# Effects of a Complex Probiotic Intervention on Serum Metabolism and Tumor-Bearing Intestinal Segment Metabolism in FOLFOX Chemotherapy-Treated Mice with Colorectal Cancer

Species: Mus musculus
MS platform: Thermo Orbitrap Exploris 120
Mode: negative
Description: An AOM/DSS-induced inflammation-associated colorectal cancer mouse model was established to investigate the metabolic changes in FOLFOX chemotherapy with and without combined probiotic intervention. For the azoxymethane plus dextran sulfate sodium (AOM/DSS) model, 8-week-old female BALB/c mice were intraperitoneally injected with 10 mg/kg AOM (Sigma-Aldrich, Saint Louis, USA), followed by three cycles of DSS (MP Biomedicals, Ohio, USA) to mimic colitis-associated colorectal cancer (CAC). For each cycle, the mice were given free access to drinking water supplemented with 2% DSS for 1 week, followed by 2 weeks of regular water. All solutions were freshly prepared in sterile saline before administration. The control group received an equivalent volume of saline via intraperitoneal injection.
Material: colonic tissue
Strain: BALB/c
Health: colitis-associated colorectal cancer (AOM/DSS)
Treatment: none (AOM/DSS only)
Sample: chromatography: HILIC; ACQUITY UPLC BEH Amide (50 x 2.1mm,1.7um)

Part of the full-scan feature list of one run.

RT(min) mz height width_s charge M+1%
0.15 232.978 1.6e5 9 - -
0.18 248.972 6.7e5 6 - -
0.19 649.122 9.0e5 2 - -
0.21 183.004 7.9e5 3 - -
0.21 117.020 6.4e5 2 - -
0.21 365.032 5.1e5 2 - -
0.22 381.230 1.1e6 3 - -
0.22 473.281 8.9e5 2 - -
0.22 204.980 4.3e5 3 - -
0.23 252.072 9.7e5 3 - -
0.23 351.053 6.0e5 3 - -
0.23 247.027 5.6e5 5 - -
0.23 250.144 5.3e5 3 - -
0.23 425.255 4.7e5 4 - -
0.23 509.329 4.5e5 3 - -
0.23 353.032 4.1e5 3 - -
0.24 218.945 7.3e5 3 - -
0.24 269.121 6.4e5 3 - -
0.24 239.996 5.2e5 5 - -
0.24 410.160 5.1e5 2 - -
0.24 335.022 5.0e5 3 - -
0.24 396.144 4.5e5 4 - -
0.24 426.133 3.9e5 4 - -
0.25 224.026 1.1e6 3 - -
0.25 521.292 9.6e5 3 - -
0.25 225.024 8.1e5 3 - -
0.25 588.464 7.3e5 3 - -
0.25 537.322 6.2e5 3 - -
0.26 240.057 1.2e6 3 - -
0.26 217.017 1.1e6 4 - -
0.26 233.011 9.9e5 3 - -
0.26 241.055 9.0e5 3 - -
0.26 565.281 7.1e5 3 - -
0.26 373.043 4.7e5 3 - -
0.26 395.115 4.6e5 4 - -
0.26 221.154 3.5e5 6 - -
0.28 84.951 8.8e5 4 - -
0.28 551.265 8.0e5 3 - -
0.28 758.474 5.8e5 3 - -
0.28 784.488 3.6e5 3 - -
0.28 299.025 3.1e5 3 - -
0.28 230.023 2.9e5 5 - -
0.28 137.986 2.6e5 5 - -
0.28 279.028 2.6e5 5 - -
0.29 322.115 1.2e6 5 - -
0.29 686.481 8.4e5 3 - -
0.29 111.947 6.8e5 13 - -
0.31 263.022 8.3e5 4 - -
0.32 70.312 9.5e5 2 - -
0.32 569.313 6.1e5 8 - -
0.33 428.183 1.2e6 3 - -
0.33 189.066 1.2e6 4 - -
0.33 485.273 1.1e6 3 - -
0.33 218.045 5.1e5 5 - -
0.34 767.517 8.9e5 9 - -
0.34 496.289 8.6e5 3 - -
0.34 401.208 7.9e5 10 - -
0.34 364.209 7.0e5 4 - -
0.34 366.224 6.5e5 4 - -
0.35 582.457 8.4e5 3 - -
0.35 353.208 7.5e5 9 - -
0.35 309.002 6.3e5 3 - -
0.35 507.440 5.2e5 3 - -
0.35 117.928 4.6e5 4 - -
0.35 309.269 4.4e5 5 - -
0.35 137.010 3.7e5 9 - -
0.36 621.424 1.0e6 3 - -
0.36 522.259 6.3e5 5 - -
0.36 164.986 5.0e5 3 - -
0.36 341.249 4.1e5 5 - -
0.38 86.024 1.2e6 4 - -
0.38 98.024 9.8e5 9 - -
0.38 472.245 9.6e5 9 - -
0.38 100.004 8.8e5 5 - -
0.38 665.302 8.6e5 3 - -
0.38 95.952 8.2e5 3 - -
0.38 197.154 7.8e5 5 - -
0.38 249.185 7.7e5 4 - -
0.38 536.284 6.6e5 3 - -
0.38 162.055 6.5e5 7 - -
0.38 804.515 5.9e5 3 - -
0.38 442.242 5.3e5 5 - -
0.38 768.522 4.9e5 4 - -
0.38 148.040 4.6e5 12 - -
0.38 248.972 4.3e5 12 - -
0.39 404.203 1.1e6 3 - -
0.39 741.505 1.0e6 6 - -
0.39 355.203 8.8e5 3 - -
0.39 185.154 7.7e5 3 - -
0.39 448.245 6.7e5 8 - -
0.39 203.045 6.3e5 5 - -
0.39 401.289 5.9e5 3 - -
0.39 176.035 5.8e5 5 - -
0.40 315.107 5.2e5 5 - -
0.40 316.116 4.5e5 7 - -
0.41 431.255 1.2e6 2 - -
0.41 277.180 1.1e6 3 - -
0.41 759.514 1.1e6 3 1 37
0.41 855.499 1.0e6 4 - -
0.41 482.201 9.4e5 4 - -
